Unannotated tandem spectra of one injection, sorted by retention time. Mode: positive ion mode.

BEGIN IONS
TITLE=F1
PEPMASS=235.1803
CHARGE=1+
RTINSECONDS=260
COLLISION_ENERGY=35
86.081 100
87.096 43
151.099 4
166.105 28
END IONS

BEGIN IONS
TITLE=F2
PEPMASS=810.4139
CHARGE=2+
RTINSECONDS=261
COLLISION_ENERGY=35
665.783 7
666.609 9
679.867 33
680.535 24
722.621 14
736.598 100
737.551 17
788.005 14
801.796 14
1065.405 8
1164.453 21
1165.467 13
1221.527 9
1222.542 7
END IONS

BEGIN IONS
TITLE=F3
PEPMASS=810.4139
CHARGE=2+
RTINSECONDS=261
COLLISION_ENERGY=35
665.853 11
666.479 13
680.091 80
680.899 15
722.323 11
723.204 14
736.351 95
737.127 100
787.863 21
788.754 15
801.941 56
1065.372 11
1164.482 31
1165.498 19
END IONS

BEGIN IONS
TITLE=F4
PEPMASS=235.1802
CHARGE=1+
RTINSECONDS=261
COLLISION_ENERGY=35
86.046 100
87.061 6
END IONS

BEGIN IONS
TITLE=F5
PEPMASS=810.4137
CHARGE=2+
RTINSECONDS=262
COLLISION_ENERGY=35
666.090 16
680.055 51
681.051 12
722.678 13
736.598 100
737.625 16
787.795 7
788.558 12
801.840 14
1065.438 8
1164.417 20
1165.487 11
1221.406 7
1222.494 5
END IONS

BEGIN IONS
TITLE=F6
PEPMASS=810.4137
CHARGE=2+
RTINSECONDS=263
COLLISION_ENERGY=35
666.085 22
680.058 67
681.014 14
722.432 14
723.136 9
736.331 79
737.079 100
788.182 23
801.879 45
1065.370 10
1164.470 28
1165.492 17
1221.554 14
1222.694 9
END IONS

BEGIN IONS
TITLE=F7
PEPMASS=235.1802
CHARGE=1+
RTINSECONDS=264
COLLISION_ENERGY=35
86.063 100
87.070 48
166.089 29
END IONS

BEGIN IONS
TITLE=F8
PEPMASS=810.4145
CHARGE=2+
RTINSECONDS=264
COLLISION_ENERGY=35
666.127 19
680.045 82
681.113 13
722.642 22
736.404 100
737.117 90
787.853 12
788.527 17
802.022 18
1065.403 13
1164.464 32
1165.493 20
1221.500 11
1222.491 10
END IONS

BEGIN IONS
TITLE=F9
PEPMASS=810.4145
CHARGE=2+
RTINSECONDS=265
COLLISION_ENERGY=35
665.884 6
666.497 8
680.067 44
681.043 11
722.607 12
736.651 100
737.614 17
788.190 18
801.829 24
802.474 6
1065.441 8
1164.457 18
1165.550 12
1221.521 7
END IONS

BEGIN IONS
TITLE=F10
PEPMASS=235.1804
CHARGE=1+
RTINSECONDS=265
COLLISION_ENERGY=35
86.045 100
87.027 7
END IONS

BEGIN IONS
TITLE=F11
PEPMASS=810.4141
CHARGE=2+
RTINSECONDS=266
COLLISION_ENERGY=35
666.069 13
680.077 55
681.138 9
722.607 10
736.607 100
737.647 17
788.098 15
793.178 7
801.986 10
1065.437 7
1164.413 19
1165.434 13
1221.479 7
1222.590 6
END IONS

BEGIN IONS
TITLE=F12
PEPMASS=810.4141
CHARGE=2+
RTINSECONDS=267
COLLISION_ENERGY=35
666.098 22
680.072 76
681.098 19
722.569 19
736.400 88
737.144 100
788.019 25
789.030 9
793.262 13
802.035 49
1065.387 14
1164.405 32
1165.493 19
1221.565 13
END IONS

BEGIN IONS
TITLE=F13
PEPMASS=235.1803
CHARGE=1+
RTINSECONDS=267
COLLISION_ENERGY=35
86.038 100
87.080 6
END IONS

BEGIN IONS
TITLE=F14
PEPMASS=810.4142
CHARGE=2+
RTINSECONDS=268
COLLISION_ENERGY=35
665.707 7
666.486 8
679.805 26
680.515 29
722.562 11
736.545 100
737.502 22
787.782 11
788.563 7
802.162 12
1065.386 8
1164.426 20
1165.409 10
1221.446 8
END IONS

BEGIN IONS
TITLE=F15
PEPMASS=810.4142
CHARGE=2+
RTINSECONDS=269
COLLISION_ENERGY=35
666.146 21
680.059 77
681.134 19
722.526 10
723.231 12
736.431 93
737.150 100
788.065 25
801.931 47
1065.458 11
1164.496 31
1165.466 19
1221.536 13
1222.556 9
END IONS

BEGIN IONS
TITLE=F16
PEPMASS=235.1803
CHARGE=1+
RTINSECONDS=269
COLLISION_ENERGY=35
86.078 100
END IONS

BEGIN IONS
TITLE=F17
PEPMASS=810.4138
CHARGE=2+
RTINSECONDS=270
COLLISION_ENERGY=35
666.143 15
680.042 43
680.868 8
722.781 13
736.607 100
737.578 15
787.952 16
788.944 6
793.291 7
801.990 13
1065.408 8
1164.486 17
1165.531 10
1221.379 6
END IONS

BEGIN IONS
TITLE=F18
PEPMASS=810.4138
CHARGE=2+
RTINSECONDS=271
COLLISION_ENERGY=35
666.127 20
679.822 46
680.576 47
722.658 20
736.366 100
737.083 88
788.133 26
801.778 40
802.631 10
1065.372 14
1164.444 30
1165.510 19
1221.510 12
1222.531 7
END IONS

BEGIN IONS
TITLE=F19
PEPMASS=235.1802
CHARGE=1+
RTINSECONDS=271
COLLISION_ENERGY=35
86.020 100
87.046 6
END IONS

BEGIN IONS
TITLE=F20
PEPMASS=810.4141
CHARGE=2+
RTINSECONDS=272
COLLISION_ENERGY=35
665.818 15
666.591 17
679.827 52
680.639 44
722.651 20
736.416 100
737.038 84
788.128 28
793.207 9
801.789 24
1065.451 11
1164.518 32
1165.501 17
1221.551 11
END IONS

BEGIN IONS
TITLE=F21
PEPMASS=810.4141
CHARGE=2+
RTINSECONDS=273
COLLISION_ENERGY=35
666.502 14
680.097 83
680.881 14
722.347 11
723.137 12
736.370 95
737.040 100
738.090 14
788.119 21
802.150 48
1065.448 15
1164.503 31
1165.549 18
1221.484 14
END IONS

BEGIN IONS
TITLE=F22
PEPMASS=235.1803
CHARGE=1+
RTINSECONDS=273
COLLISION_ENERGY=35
86.044 100
87.032 5
END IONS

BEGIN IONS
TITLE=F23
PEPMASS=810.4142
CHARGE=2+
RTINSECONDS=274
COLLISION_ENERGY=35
666.072 19
680.069 79
681.001 15
722.665 20
736.332 100
737.076 87
787.828 10
788.657 17
793.086 9
801.804 25
1065.471 13
1164.514 33
1165.552 18
1221.524 11
END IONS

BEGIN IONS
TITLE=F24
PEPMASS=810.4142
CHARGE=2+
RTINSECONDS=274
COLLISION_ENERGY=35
665.822 13
666.640 15
680.078 79
681.109 20
722.323 11
736.392 100
737.049 90
788.076 26
801.788 48
802.601 11
1065.422 14
1164.543 32
1165.512 19
1221.500 11
END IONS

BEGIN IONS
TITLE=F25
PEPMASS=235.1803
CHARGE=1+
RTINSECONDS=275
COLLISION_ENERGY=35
86.037 100
87.049 6
END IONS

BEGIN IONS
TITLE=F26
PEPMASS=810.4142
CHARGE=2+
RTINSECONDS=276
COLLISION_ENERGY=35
665.822 9
679.825 37
680.603 28
722.619 13
736.558 100
737.425 17
788.088 13
801.743 16
1065.443 8
1066.567 6
1164.503 20
1165.496 11
1221.542 9
1222.613 6
END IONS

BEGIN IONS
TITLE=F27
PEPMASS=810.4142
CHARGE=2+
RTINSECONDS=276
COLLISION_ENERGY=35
666.022 11
680.022 49
681.068 10
722.617 14
736.623 100
737.565 21
788.108 17
793.534 5
801.963 28
1065.456 8
1164.456 18
1165.526 12
1221.522 6
1222.457 5
END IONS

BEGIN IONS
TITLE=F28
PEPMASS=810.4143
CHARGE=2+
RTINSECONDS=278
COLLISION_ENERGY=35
666.060 13
680.057 45
680.936 10
722.599 13
736.608 100
737.620 14
788.164 14
793.185 5
801.786 13
1065.487 8
1164.446 18
1165.490 11
1221.491 8
1222.556 7
END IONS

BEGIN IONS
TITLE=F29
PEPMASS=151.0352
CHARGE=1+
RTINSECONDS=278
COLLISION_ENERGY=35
109.953 100
110.985 5
127.858 4
END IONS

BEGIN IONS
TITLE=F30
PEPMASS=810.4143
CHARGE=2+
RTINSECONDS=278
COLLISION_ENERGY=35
665.876 10
680.073 80
681.177 16
722.629 23
736.401 100
737.024 85
737.947 10
788.177 25
793.370 11
801.816 46
1065.368 12
1164.448 32
1165.478 19
1221.510 13
END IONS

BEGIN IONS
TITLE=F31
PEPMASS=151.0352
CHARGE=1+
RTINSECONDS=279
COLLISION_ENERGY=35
109.959 100
110.946 7
127.887 5
END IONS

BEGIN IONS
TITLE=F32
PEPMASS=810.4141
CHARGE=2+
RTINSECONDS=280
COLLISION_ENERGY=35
666.012 27
679.811 61
680.517 46
722.641 26
736.316 100
736.981 92
787.828 13
788.497 15
801.781 57
802.508 14
1065.471 15
1164.485 42
1165.536 21
1221.479 16
END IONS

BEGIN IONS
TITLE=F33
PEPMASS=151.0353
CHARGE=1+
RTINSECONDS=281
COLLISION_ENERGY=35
109.990 100
111.054 5
END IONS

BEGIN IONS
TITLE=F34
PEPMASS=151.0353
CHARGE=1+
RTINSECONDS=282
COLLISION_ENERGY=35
110.944 4
111.969 100
129.899 5
END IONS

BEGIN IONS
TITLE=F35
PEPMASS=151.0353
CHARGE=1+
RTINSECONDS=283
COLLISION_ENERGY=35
109.994 100
111.064 5
END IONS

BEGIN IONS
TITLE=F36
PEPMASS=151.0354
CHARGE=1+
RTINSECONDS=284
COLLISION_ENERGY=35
109.979 100
110.986 6
END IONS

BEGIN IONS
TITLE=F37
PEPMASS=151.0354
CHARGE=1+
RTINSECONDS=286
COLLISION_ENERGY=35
110.005 100
110.975 5
END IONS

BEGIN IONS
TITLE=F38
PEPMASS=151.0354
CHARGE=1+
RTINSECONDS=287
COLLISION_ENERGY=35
109.986 100
111.004 10
127.878 6
END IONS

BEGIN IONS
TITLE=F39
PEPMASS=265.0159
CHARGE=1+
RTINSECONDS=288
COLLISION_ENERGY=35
223.928 100
241.859 15
END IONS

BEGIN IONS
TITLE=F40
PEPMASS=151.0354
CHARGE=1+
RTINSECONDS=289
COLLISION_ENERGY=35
109.995 100
110.975 9
127.879 5
END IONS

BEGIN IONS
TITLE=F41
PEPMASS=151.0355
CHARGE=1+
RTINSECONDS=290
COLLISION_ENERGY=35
109.973 100
111.016 10
127.915 5
END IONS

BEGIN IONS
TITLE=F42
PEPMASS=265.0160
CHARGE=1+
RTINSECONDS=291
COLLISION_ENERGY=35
223.952 100
241.833 12
END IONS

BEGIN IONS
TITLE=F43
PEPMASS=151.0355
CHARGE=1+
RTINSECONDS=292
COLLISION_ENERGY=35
109.992 100
111.026 10
127.971 5
END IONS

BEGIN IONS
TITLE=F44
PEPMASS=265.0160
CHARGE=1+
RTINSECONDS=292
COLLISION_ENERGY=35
223.931 100
241.704 17
END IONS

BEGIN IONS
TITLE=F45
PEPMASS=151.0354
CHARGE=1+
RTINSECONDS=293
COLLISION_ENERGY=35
109.970 100
110.966 9
127.872 4
END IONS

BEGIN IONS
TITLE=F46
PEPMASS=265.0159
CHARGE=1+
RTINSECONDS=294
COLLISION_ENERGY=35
223.882 100
241.781 16
END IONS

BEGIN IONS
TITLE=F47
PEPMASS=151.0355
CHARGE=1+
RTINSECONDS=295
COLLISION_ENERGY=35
109.986 100
111.016 9
127.928 4
END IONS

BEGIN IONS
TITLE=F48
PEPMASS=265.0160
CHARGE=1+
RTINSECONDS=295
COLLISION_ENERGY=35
223.882 100
241.232 4
241.845 15
END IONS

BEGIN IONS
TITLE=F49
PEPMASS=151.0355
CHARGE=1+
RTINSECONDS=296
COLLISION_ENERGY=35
109.987 100
110.969 9
127.901 5
END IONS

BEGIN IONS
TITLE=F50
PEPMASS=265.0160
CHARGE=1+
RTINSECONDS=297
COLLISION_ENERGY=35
223.884 100
241.800 15
END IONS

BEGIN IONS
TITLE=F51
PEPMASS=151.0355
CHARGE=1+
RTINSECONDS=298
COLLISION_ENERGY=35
109.954 100
110.956 10
127.874 5
END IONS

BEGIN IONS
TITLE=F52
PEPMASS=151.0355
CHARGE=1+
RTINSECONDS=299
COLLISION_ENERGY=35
109.962 100
110.963 10
127.863 5
END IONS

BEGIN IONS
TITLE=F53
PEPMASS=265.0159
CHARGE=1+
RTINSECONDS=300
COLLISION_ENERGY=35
223.927 100
241.802 15
END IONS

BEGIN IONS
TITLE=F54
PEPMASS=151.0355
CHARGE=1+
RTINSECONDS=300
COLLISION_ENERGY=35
109.975 100
110.964 10
127.909 5
END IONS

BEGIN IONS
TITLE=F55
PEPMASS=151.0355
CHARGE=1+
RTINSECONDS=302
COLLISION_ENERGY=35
109.977 100
111.089 9
127.834 5
END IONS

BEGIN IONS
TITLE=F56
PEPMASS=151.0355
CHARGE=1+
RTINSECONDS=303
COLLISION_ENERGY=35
109.991 100
111.021 10
127.953 5
END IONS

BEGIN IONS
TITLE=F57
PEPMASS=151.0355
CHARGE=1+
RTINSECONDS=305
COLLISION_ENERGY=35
110.006 100
111.071 11
127.992 5
END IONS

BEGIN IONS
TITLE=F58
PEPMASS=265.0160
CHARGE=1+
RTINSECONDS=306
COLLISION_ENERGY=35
223.997 100
241.778 12
END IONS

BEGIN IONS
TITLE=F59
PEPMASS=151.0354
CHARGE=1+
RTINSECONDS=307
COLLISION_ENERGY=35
109.991 100
111.096 6
127.913 5
END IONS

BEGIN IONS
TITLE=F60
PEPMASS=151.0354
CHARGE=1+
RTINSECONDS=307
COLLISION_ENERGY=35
111.102 6
112.012 100
129.938 4
END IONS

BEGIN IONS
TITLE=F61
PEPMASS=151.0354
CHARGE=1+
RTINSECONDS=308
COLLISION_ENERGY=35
109.969 100
111.001 8
127.888 5
END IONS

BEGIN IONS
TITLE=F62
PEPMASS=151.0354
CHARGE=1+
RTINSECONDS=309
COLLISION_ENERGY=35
109.956 17
110.995 100
112.001 98
128.923 5
129.902 5
144.028 7
END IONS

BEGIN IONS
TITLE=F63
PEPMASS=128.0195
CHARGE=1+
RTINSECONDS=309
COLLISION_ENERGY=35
82.032 10
84.003 100
100.022 29
110.016 86
116.106 6
END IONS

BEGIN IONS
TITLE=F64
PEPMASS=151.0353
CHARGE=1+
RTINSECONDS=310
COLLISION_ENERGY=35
109.968 100
110.996 8
127.876 5
END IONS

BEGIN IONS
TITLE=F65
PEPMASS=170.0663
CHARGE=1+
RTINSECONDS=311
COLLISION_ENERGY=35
89.080 11
109.991 100
111.040 7
127.982 49
129.001 98
130.031 9
145.998 5
146.944 14
END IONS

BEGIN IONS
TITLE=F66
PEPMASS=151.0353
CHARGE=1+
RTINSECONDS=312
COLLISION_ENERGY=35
109.998 100
111.010 5
END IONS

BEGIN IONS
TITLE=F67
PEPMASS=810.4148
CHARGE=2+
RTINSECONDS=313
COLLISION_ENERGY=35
666.048 14
679.826 37
680.501 24
722.632 16
736.586 100
737.545 9
787.798 8
788.545 9
801.806 34
802.652 10
1065.413 11
1164.419 25
1165.475 14
1221.451 10
END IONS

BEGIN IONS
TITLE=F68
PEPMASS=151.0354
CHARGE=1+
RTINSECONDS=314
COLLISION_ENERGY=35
110.002 100
111.024 5
127.946 5
END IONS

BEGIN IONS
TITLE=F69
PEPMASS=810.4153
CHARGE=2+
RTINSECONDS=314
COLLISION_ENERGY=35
666.047 13
680.132 56
722.396 8
723.120 7
736.671 100
788.127 15
801.419 6
802.044 33
994.376 4
1065.429 8
1164.514 19
1165.520 10
1221.490 8
1222.559 5
END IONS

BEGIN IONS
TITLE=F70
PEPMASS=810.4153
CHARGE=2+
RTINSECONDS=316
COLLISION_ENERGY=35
666.092 20
679.853 47
680.649 45
722.339 13
723.116 14
736.356 100
737.132 93
788.087 23
793.001 7
801.854 22
1065.437 12
1164.465 30
1165.550 22
1221.555 13
END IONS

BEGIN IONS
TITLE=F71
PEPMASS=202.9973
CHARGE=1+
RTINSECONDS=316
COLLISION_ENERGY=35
129.988 35
161.928 100
162.952 15
179.871 20
END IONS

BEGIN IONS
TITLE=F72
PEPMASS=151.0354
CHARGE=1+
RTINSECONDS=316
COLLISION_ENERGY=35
78.968 5
109.980 100
127.880 5
133.000 5
END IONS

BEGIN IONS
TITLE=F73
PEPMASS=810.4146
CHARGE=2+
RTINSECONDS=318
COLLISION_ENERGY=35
665.811 13
666.530 13
679.802 44
680.543 57
722.664 24
736.348 100
737.133 95
787.770 15
788.626 13
801.751 21
1065.413 12
1164.481 36
1165.506 15
1221.542 11
END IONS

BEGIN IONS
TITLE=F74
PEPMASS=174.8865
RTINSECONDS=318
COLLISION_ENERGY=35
88.056 100
98.022 4
102.025 5
103.104 10
122.070 87
128.959 15
130.105 98
130.966 11
132.040 89
145.071 9
146.142 17
147.136 11
157.149 42
165.835 42
END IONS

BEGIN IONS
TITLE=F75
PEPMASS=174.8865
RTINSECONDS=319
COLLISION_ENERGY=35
88.025 100
122.025 48
130.124 62
132.127 51
135.007 10
145.137 10
147.068 12
153.113 12
154.138 37
155.169 15
157.132 42
162.020 10
165.987 19
166.793 9
END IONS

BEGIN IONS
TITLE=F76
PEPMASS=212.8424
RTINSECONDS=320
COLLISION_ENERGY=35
94.979 4
110.140 11
120.965 3
134.163 3
138.020 4
153.139 2
167.138 4
169.002 3
171.069 5
177.185 3
178.123 3
194.070 3
195.133 34
212.841 100
END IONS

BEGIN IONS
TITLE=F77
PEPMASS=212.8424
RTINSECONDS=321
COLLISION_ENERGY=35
94.109 4
101.932 9
109.091 6
110.003 6
120.886 11
133.087 7
139.048 16
171.024 10
173.038 15
176.061 8
184.892 6
193.084 15
195.038 100
204.242 10
END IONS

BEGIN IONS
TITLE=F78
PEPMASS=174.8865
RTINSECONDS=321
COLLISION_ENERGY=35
88.054 100
102.035 35
122.053 92
130.149 88
132.018 60
133.075 37
134.989 16
146.030 11
152.812 12
153.853 17
156.075 13
157.098 78
158.145 9
166.110 39
END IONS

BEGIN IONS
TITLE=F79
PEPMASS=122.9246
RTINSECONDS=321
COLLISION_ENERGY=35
60.912 14
82.059 32
87.948 39
95.071 47
96.128 6
100.910 13
101.989 4
104.045 100
110.940 64
114.064 29
END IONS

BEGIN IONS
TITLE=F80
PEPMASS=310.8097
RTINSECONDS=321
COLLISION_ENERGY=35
174.895 71
212.850 100
246.035 5
267.966 5
282.035 8
END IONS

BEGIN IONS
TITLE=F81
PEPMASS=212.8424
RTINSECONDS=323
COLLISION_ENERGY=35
74.956 5
80.984 10
111.141 9
125.025 5
128.927 7
129.950 18
131.176 9
135.099 14
154.984 6
171.030 27
173.090 9
177.196 10
193.993 24
195.027 100
END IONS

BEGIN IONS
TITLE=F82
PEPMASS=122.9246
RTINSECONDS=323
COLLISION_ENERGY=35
62.038 25
62.955 25
79.089 34
88.049 50
94.956 81
97.054 100
104.080 47
104.975 35
112.114 55
115.977 31
END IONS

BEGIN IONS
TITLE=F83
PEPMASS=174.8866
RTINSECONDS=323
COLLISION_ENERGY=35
88.055 100
102.010 15
115.080 6
121.978 87
127.112 6
130.106 91
131.130 7
133.160 19
145.124 6
155.056 13
157.171 44
158.102 26
159.084 15
END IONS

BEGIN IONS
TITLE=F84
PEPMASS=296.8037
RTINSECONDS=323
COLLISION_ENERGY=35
212.884 100
END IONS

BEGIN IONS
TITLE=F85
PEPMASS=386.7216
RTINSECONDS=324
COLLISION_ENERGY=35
212.819 100
END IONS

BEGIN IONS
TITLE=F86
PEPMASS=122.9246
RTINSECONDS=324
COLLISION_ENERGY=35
80.082 68
88.078 39
104.094 39
104.917 100
END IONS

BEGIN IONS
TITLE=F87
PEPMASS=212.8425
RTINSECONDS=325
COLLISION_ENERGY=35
91.084 6
99.025 11
125.982 5
126.984 39
151.149 5
159.000 22
170.904 32
174.999 6
177.208 25
178.141 5
183.230 10
193.091 17
194.188 77
195.196 100
END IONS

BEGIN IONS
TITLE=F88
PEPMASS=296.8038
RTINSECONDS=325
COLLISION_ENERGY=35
212.902 100
END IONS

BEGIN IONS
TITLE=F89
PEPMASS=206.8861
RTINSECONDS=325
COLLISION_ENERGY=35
122.924 100
END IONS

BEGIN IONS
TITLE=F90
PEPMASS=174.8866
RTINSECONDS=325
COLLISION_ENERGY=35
88.056 85
103.093 6
118.041 10
119.157 12
122.045 100
129.033 11
132.034 41
133.104 14
146.124 6
156.108 6
157.019 53
158.144 11
166.093 16
END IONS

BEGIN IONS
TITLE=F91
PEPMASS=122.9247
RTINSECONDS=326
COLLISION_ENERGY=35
62.193 23
81.225 100
97.852 42
104.240 28
END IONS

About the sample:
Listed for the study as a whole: Jatropha curcas, blank sample
Acquired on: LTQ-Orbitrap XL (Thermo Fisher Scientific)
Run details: tissue: fruit; dev stage: stage 2; organism: Jatropha curcas; isolate: KDRI2022_SE15_JC0002
Study: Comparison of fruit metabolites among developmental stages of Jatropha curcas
